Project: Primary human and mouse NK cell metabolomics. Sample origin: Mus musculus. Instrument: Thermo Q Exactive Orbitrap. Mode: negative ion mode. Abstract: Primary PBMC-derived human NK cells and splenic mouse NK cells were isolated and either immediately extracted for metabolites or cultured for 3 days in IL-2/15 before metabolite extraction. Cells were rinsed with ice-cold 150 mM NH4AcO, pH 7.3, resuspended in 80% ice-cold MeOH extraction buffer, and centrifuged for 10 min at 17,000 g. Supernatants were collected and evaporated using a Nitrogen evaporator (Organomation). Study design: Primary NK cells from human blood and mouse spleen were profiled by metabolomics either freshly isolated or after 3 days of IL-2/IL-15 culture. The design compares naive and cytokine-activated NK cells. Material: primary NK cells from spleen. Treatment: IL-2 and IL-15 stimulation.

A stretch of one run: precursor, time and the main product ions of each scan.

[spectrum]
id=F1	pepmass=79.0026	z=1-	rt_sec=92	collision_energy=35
- 52.5112 / 21
- 55.6520 / 23
- 57.7341 / 23
- 60.7621 / 22
- 60.9920 / 1000
- 66.3341 / 20
- 70.0293 / 22
- 74.2934 / 25

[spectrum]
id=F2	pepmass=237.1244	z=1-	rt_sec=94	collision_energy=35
- 91.0775 / 92
- 166.0538 / 1000
- 193.1353 / 54
- 237.1249 / 735

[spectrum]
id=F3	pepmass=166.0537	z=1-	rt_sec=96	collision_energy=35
- 68.9946 / 26
- 79.9562 / 368
- 80.9640 / 35
- 166.0537 / 1000

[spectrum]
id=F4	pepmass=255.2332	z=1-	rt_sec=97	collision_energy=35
- 91.0781 / 6
- 255.2332 / 1000

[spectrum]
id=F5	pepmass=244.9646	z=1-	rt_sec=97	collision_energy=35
- 57.0333 / 617
- 83.0488 / 713
- 87.0076 / 830
- 91.0785 / 1000
- 91.9135 / 683
- 146.8727 / 684
- 166.0540 / 800

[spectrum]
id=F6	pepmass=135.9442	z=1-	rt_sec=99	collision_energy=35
- 109.9410 / 1000
- 135.9442 / 678

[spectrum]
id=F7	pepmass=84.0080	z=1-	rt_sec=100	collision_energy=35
- 51.3823 / 771
- 51.8753 / 782
- 53.7780 / 711
- 66.0303 / 984
- 69.6450 / 860
- 70.5994 / 1000
- 71.8252 / 969

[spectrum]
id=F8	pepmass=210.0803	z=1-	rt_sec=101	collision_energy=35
- 79.9563 / 62
- 91.0753 / 42
- 166.0538 / 1000

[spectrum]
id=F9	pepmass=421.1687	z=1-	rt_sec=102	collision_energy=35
- 51.9526 / 45
- 79.9566 / 74
- 80.9641 / 169
- 91.0784 / 66
- 166.0538 / 1000
- 201.9380 / 61
- 227.9621 / 58
- 284.7472 / 64
- 306.6679 / 60
- 353.8948 / 62
- 369.4345 / 57

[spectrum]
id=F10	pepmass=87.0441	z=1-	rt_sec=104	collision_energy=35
- 66.9442 / 12
- 69.0407 / 12
- 87.0441 / 1000

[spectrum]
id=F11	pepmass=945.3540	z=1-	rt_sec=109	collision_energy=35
- 78.9579 / 1000
- 91.0764 / 213
- 166.0539 / 269
- 204.1840 / 238
- 236.1016 / 226
- 421.1588 / 412
- 570.7172 / 255

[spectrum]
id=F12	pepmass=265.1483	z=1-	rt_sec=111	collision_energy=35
- 96.9591 / 1000
- 265.1483 / 957

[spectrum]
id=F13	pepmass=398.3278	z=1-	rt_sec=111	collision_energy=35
- 60.0080 / 51
- 60.9920 / 1000
- 336.3278 / 160

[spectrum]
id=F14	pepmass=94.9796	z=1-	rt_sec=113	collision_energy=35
- 76.9690 / 1000
- 94.9796 / 416

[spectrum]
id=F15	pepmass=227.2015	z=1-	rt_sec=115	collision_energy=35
- 91.0782 / 9
- 113.0230 / 5
- 227.2017 / 1000

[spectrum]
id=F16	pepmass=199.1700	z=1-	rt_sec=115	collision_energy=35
- 58.9927 / 14
- 68.9946 / 13
- 128.9962 / 56
- 146.9874 / 5
- 155.1070 / 5
- 199.1700 / 1000

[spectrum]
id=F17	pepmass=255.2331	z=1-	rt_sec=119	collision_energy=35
- 224.1816 / 5
- 255.2332 / 1000

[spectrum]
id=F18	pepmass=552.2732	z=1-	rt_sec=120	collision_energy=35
- 59.0127 / 151
- 62.9444 / 58
- 78.9580 / 857
- 88.9766 / 58
- 90.0040 / 56
- 91.0741 / 69
- 91.0792 / 198
- 96.9687 / 67
- 113.9872 / 68
- 117.0041 / 73
- 140.0109 / 1000
- 178.9799 / 69
- 196.0374 / 355
- 229.1963 / 98
- 242.0437 / 63
- 259.8812 / 64
- 283.2433 / 191
- 349.0478 / 68
- 496.4497 / 67

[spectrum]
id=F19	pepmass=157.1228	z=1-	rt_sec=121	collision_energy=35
- 91.0781 / 5
- 157.1228 / 1000

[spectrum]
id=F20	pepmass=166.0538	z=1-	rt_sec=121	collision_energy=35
- 68.9946 / 32
- 79.9563 / 364
- 80.9642 / 35
- 166.0538 / 1000

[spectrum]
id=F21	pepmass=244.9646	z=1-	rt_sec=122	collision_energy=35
- 53.0510 / 626
- 57.0334 / 995
- 60.0898 / 624
- 60.9919 / 1000
- 83.0491 / 970
- 87.0074 / 981
- 129.0548 / 864

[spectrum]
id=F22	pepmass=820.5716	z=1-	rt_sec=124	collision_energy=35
- 71.0126 / 22
- 78.9579 / 293
- 91.0743 / 35
- 91.0804 / 42
- 125.0000 / 480
- 134.9846 / 20
- 152.9952 / 75
- 163.0164 / 94
- 179.0110 / 103
- 182.0583 / 21
- 227.2022 / 23
- 253.2176 / 59
- 254.2220 / 27
- 255.2333 / 912
- 281.2488 / 1000
- 282.2527 / 21
- 283.2640 / 31

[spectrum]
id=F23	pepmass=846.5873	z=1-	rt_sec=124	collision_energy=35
- 78.9580 / 185
- 125.0001 / 234
- 152.9951 / 42
- 163.0159 / 52
- 179.0110 / 52
- 279.2323 / 65
- 281.2489 / 1000
- 282.2529 / 26
- 283.2648 / 41

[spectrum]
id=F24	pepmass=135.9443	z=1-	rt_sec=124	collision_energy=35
- 109.9411 / 1000
- 135.9442 / 654

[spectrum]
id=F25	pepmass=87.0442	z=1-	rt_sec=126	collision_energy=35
- 54.8799 / 11
- 55.1331 / 11
- 66.6486 / 11
- 67.6490 / 11
- 71.6651 / 12
- 74.7946 / 14
- 84.9153 / 12
- 87.0441 / 1000

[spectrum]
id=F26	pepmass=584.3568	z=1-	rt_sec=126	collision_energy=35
- 60.9920 / 133
- 78.9579 / 504
- 91.0764 / 44
- 96.9685 / 55
- 110.9843 / 71
- 111.9555 / 59
- 117.0638 / 40
- 125.0001 / 322
- 136.0305 / 42
- 137.0003 / 84
- 152.9950 / 854
- 163.0162 / 88
- 167.0114 / 48
- 180.0184 / 134
- 283.2645 / 1000
- 465.3935 / 51
- 472.9750 / 44
- 533.1429 / 50
- 560.7075 / 55

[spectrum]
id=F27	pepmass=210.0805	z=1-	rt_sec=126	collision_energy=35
- 79.9563 / 85
- 166.0538 / 1000
- 174.0934 / 20

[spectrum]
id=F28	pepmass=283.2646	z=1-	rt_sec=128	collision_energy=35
- 126.9858 / 10
- 189.0738 / 10
- 225.1912 / 11
- 283.2646 / 1000

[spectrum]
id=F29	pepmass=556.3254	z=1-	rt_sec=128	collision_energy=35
- 53.0281 / 33
- 60.9920 / 175
- 75.0416 / 34
- 78.9580 / 525
- 91.0757 / 137
- 91.0810 / 64
- 96.9684 / 71
- 110.9846 / 40
- 111.9561 / 80
- 122.9841 / 44
- 125.0000 / 250
- 137.0004 / 102
- 152.9952 / 849
- 163.0156 / 42
- 180.0193 / 68
- 180.1907 / 47
- 255.2334 / 1000
- 378.4565 / 41

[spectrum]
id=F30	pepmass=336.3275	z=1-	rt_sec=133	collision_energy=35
- 52.0655 / 65
- 58.0287 / 202
- 72.9487 / 81
- 99.0015 / 84
- 163.9383 / 82
- 251.9193 / 84
- 306.8665 / 85
- 336.3270 / 1000

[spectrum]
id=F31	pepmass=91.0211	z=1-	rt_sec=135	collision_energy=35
- 59.0126 / 33
- 72.9921 / 28
- 74.9897 / 1000
- 75.9612 / 139
- 91.0210 / 182

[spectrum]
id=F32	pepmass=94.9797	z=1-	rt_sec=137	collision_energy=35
- 76.9689 / 1000
- 94.9796 / 373

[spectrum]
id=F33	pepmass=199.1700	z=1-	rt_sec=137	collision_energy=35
- 57.0334 / 54
- 58.9927 / 133
- 59.9079 / 24
- 68.9946 / 126
- 89.9496 / 26
- 111.0433 / 32
- 111.0802 / 49
- 121.8725 / 27
- 125.0964 / 70
- 128.9961 / 527
- 137.0963 / 45
- 139.1118 / 48
- 146.9872 / 37
- 155.1071 / 172
- 172.1057 / 84
- 199.1699 / 1000

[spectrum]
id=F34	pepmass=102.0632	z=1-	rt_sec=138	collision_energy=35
- 57.0333 / 65
- 60.9920 / 808
- 72.0536 / 27
- 73.0283 / 38
- 102.0630 / 1000

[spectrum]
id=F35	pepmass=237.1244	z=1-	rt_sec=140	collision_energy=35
- 79.0947 / 65
- 91.0767 / 72
- 121.0285 / 69
- 166.0537 / 1000
- 237.1247 / 535

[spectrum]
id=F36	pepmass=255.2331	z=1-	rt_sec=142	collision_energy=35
- 59.9968 / 6
- 68.0299 / 6
- 78.9982 / 6
- 91.0754 / 7
- 91.0805 / 7
- 134.0465 / 10
- 166.2008 / 6
- 183.0432 / 6
- 255.2333 / 1000

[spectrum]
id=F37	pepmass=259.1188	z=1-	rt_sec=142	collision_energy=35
- 87.0077 / 563
- 91.0764 / 457
- 94.9492 / 337
- 259.1190 / 1000

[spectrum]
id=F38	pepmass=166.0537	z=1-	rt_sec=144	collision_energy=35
- 68.9946 / 22
- 79.9563 / 377
- 80.9641 / 34
- 166.0538 / 1000

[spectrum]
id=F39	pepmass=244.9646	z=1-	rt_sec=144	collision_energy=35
- 60.9920 / 568
- 87.0076 / 1000
- 166.0535 / 658
- 216.9561 / 553

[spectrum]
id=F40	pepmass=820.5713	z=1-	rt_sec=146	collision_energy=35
- 68.9438 / 35
- 78.9579 / 333
- 87.0929 / 38
- 125.0001 / 388
- 127.0756 / 48
- 152.9948 / 64
- 163.0161 / 90
- 179.0107 / 51
- 190.9894 / 40
- 249.9572 / 44
- 253.2179 / 83
- 255.2329 / 868
- 281.2488 / 1000
- 375.8316 / 45

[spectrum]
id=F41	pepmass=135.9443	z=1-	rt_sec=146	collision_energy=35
- 80.9642 / 31
- 91.0741 / 35
- 91.0802 / 54
- 93.0334 / 174
- 109.9411 / 1000
- 135.9442 / 671

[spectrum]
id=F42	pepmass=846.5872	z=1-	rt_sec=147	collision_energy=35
- 78.9579 / 159
- 91.0742 / 112
- 91.0804 / 106
- 124.9996 / 245
- 152.9951 / 63
- 163.0168 / 58
- 164.9569 / 39
- 279.2330 / 96
- 281.2489 / 1000
- 283.2626 / 89
- 552.7477 / 49

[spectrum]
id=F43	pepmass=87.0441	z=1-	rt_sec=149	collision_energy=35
- 75.5239 / 14
- 76.1412 / 12
- 87.0441 / 1000

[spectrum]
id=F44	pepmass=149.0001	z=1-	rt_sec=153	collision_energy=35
- 57.9025 / 22
- 78.9580 / 587
- 121.0286 / 49
- 149.0001 / 1000

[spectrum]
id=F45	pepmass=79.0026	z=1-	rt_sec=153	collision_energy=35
- 54.1517 / 21
- 58.9928 / 34
- 60.9920 / 1000
- 68.6895 / 24

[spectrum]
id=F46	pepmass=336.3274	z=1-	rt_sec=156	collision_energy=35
- 91.0799 / 452
- 165.8997 / 474
- 318.9435 / 472
- 336.3298 / 1000

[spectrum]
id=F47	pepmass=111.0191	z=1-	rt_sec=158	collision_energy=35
- 91.0765 / 56
- 101.0863 / 24
- 111.0190 / 1000

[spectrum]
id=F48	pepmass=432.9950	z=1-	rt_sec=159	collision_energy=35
- 60.9920 / 1000
- 91.0788 / 59
- 137.9218 / 29
- 240.3013 / 25
- 321.9873 / 25
- 356.1588 / 23
- 429.6544 / 30

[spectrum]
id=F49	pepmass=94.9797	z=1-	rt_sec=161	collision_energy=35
- 76.9689 / 1000
- 94.9796 / 363

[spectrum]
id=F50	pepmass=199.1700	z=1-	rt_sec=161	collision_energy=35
- 58.9927 / 127
- 68.9946 / 102
- 91.0754 / 77
- 91.0805 / 45
- 99.0053 / 43
- 101.9819 / 30
- 111.0814 / 31
- 119.8800 / 31
- 128.9960 / 509
- 135.0440 / 60
- 137.0958 / 63
- 146.9863 / 37
- 155.0164 / 74
- 155.1076 / 48
- 158.9112 / 34
- 199.1700 / 1000

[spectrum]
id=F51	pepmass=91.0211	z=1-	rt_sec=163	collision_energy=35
- 59.0127 / 30
- 72.9920 / 22
- 74.9897 / 1000
- 75.9611 / 128
- 91.0211 / 184
